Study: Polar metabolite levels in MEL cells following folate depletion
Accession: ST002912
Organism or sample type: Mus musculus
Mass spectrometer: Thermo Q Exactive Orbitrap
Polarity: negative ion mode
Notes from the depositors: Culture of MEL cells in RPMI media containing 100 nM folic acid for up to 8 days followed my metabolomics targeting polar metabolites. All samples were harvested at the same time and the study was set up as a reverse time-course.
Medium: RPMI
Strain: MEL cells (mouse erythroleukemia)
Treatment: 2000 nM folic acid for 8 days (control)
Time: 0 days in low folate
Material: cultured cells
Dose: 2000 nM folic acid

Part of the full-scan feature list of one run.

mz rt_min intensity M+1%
114.981 6.33 6.4e4 -
129.069 6.33 6.3e4 -
191.108 6.33 6.2e4 -
363.022 6.33 6.1e4 -
390.038 6.35 5.5e5 -
281.016 6.35 3.9e5 11
88.988 6.35 3.5e5 -
181.012 6.35 1.5e5 -
138.020 6.35 1.4e5 -
250.057 6.35 1.4e5 -
127.004 6.35 1.3e5 -
308.987 6.35 1.2e5 -
154.015 6.35 1.0e5 -
149.035 6.35 8.4e4 -
457.177 6.35 7.8e4 -
408.061 6.35 7.2e4 -
343.030 6.35 6.6e4 -
282.253 6.35 5.9e4 -
485.205 6.35 5.8e4 -
194.992 6.38 5.3e5 -
214.120 6.38 4.0e5 -
379.017 6.38 1.4e5 -
218.031 6.38 1.4e5 -
146.018 6.38 1.3e5 -
385.053 6.38 1.2e5 -
162.041 6.38 1.0e5 -
463.055 6.38 9.5e4 -
271.027 6.38 9.5e4 -
503.197 6.38 9.4e4 -
392.049 6.38 9.0e4 -
112.004 6.38 8.7e4 -
251.018 6.38 7.7e4 -
366.020 6.38 7.2e4 -
313.005 6.38 6.8e4 -
221.083 6.38 4.8e4 -
83.014 6.40 5.4e5 8
401.059 6.40 5.0e5 -
281.052 6.40 4.7e5 -
148.034 6.40 3.6e5 -
131.024 6.40 2.9e5 -
152.981 6.40 2.1e5 -
373.023 6.40 1.9e5 -
481.066 6.40 1.7e5 -
387.020 6.40 1.6e5 -
287.022 6.40 1.2e5 -
191.010 6.40 1.2e5 -
287.058 6.40 1.1e5 -
272.039 6.40 9.5e4 -
166.997 6.40 8.6e4 -
154.999 6.40 7.9e4 -
405.030 6.40 7.8e4 -
208.047 6.40 7.0e4 -
144.007 6.40 6.6e4 -
288.931 6.40 5.3e4 -
384.983 6.40 3.9e4 -
390.050 6.42 2.3e5 -
367.016 6.42 2.0e5 -
280.068 6.42 1.9e5 -
382.064 6.42 1.8e5 -
116.983 6.42 1.8e5 -
127.999 6.42 1.1e5 -
517.212 6.42 1.0e5 -
217.036 6.42 8.9e4 -
155.023 6.42 7.3e4 -
332.985 6.42 5.1e4 -
355.053 6.45 2.5e5 -
233.047 6.45 1.2e5 -
381.080 6.45 7.3e4 -
233.155 6.45 7.0e4 -
275.041 6.45 6.5e4 -
128.981 6.45 5.4e4 -
565.009 6.45 5.3e4 -
270.986 6.45 5.0e4 -
113.025 6.45 4.8e4 -
242.177 6.45 4.1e4 -
384.052 6.47 5.1e5 -
385.026 6.47 3.4e5 -
321.047 6.47 3.1e5 -
127.004 6.47 1.4e5 -
353.038 6.47 1.1e5 -
290.946 6.47 1.1e5 -
156.054 6.47 8.1e4 -
112.990 6.47 6.4e4 -
113.000 6.47 5.7e4 -
190.932 6.47 4.3e4 -
217.053 6.47 4.1e4 -
112.012 6.50 3.1e5 -
229.997 6.50 1.9e5 -
114.025 6.50 1.2e5 -
129.015 6.50 1.2e5 -
216.016 6.50 1.1e5 -
229.001 6.50 1.1e5 -
150.040 6.50 9.2e4 -
130.999 6.50 8.6e4 -
363.039 6.50 8.4e4 -
451.012 6.50 7.2e4 -
367.042 6.50 4.6e4 -
99.011 6.50 4.0e4 -
192.002 6.50 4.0e4 -
115.021 6.52 4.3e5 -
306.065 6.52 1.5e5 -
293.035 6.52 9.7e4 -
153.055 6.52 7.7e4 -
288.987 6.52 6.9e4 -
173.017 6.52 5.0e4 -
354.961 6.52 4.9e4 -
190.950 6.52 4.5e4 -
279.234 6.52 4.4e4 -
99.020 6.52 3.9e4 -
125.036 6.52 3.3e4 -
192.999 6.54 1.5e5 -
124.988 6.54 8.9e4 -
100.041 6.54 8.8e4 -
402.062 6.54 8.5e4 -
280.105 6.54 5.3e4 -
129.059 6.54 4.6e4 -
135.045 6.54 3.7e4 -
71.014 6.57 3.5e5 -
390.983 6.57 5.4e4 -
131.026 6.57 4.6e4 -
146.025 6.57 3.9e4 -
89.002 6.59 1.4e5 -
129.025 6.59 1.2e5 -
220.083 6.59 9.1e4 -
124.041 6.59 5.8e4 -
89.022 6.62 3.9e5 -
270.977 6.62 8.2e4 -
186.974 6.62 4.8e4 -
117.056 6.62 4.4e4 -
140.036 6.62 3.8e4 -
89.028 6.64 3.2e5 -
248.974 6.64 7.7e4 -
459.328 6.64 5.2e4 -
173.026 6.64 4.0e4 -
72.970 6.64 3.2e4 -
114.981 6.67 6.0e4 -
277.145 6.67 3.4e4 -
123.057 6.67 3.4e4 -
222.099 6.69 2.6e5 -
88.997 6.69 1.3e5 -
137.025 6.69 4.1e4 -
145.051 6.69 3.9e4 -
136.975 6.69 3.1e4 -
156.002 6.71 9.7e4 -
171.028 6.71 7.0e4 -
213.187 6.71 4.6e4 -
325.167 6.71 3.8e4 -
279.161 6.71 3.6e4 -
185.155 6.71 3.2e4 -
136.863 6.71 2.7e4 -
254.028 6.74 6.1e4 -
179.015 6.74 5.2e4 -
207.014 6.74 4.7e4 -
313.005 6.74 4.2e4 -
185.082 6.74 4.1e4 -
310.971 6.74 3.2e4 -
170.997 6.74 3.2e4 -
107.934 6.74 2.7e4 -
210.034 6.76 3.3e4 -
89.028 6.79 1.7e5 -
151.041 6.79 3.3e4 -
372.027 6.79 2.9e4 -
85.005 6.79 2.8e4 -
89.029 6.81 7.0e4 -
169.088 6.81 3.6e4 -
398.059 6.81 2.6e4 -
325.019 6.83 3.5e4 -
275.041 6.83 3.5e4 -
211.135 6.83 3.2e4 -
127.040 6.83 3.0e4 -
125.901 6.86 1.0e5 -
114.936 6.86 9.4e4 -
238.128 6.86 3.3e4 -
396.350 6.86 3.1e4 -
143.036 6.86 2.9e4 -
242.221 6.86 2.7e4 -
150.043 6.88 2.0e5 10
243.063 6.88 8.6e4 -
211.098 6.88 3.8e4 -
170.083 6.88 3.5e4 -
129.015 6.91 7.4e4 -
117.005 6.91 5.6e4 -
233.019 6.91 5.3e4 -
112.041 6.91 4.6e4 -
204.971 6.91 4.4e4 -
203.024 6.91 3.0e4 -
258.922 6.91 2.6e4 -
363.022 6.91 2.4e4 -
270.102 6.93 2.1e5 -
127.004 6.93 6.0e4 -
300.018 6.93 3.0e4 -
129.026 6.96 6.7e4 -
182.989 6.96 6.4e4 -
191.011 6.96 4.6e4 -
150.002 6.96 3.0e4 -
87.009 6.98 3.5e5 -
159.015 6.98 1.1e5 -
254.002 6.98 8.2e4 -
254.030 6.98 7.4e4 -
254.005 6.98 6.1e4 -
